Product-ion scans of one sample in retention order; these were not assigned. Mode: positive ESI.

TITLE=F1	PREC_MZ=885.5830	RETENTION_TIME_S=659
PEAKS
1) 575.265, 100
2) 607.257, 59
3) 609.271, 51

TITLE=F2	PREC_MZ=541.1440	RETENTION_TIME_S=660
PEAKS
1) 541.123, 100
2) 541.194, 3
3) 541.435, 1

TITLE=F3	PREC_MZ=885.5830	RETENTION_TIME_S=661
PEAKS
1) 575.266, 100
2) 607.252, 61
3) 608.261, 37
4) 609.268, 57

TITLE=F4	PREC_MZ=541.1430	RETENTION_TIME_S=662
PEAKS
1) 541.121, 100
2) 541.192, 3

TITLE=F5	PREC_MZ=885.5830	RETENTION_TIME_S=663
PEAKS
1) 575.266, 100
2) 607.253, 80
3) 609.269, 57

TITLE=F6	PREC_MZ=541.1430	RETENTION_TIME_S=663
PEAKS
1) 541.121, 100
2) 541.193, 3

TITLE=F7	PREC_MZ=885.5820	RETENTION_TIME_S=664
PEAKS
1) 575.264, 100
2) 607.255, 85
3) 609.269, 70

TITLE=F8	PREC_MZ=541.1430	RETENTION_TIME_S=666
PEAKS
1) 541.121, 100
2) 541.193, 2
3) 541.319, 1
4) 541.438, 1

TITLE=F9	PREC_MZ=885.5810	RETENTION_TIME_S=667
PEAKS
1) 575.265, 88
2) 607.252, 100
3) 609.267, 73

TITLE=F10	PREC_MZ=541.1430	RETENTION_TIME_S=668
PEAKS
1) 541.121, 100
2) 541.193, 3
3) 541.437, 1

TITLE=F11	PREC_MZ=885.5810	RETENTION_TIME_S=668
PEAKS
1) 575.266, 80
2) 607.253, 100
3) 609.267, 73

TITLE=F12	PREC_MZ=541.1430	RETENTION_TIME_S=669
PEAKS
1) 541.121, 100
2) 541.192, 3
3) 541.437, 1

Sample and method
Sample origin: Camellia sinensis
Material: green tea
Data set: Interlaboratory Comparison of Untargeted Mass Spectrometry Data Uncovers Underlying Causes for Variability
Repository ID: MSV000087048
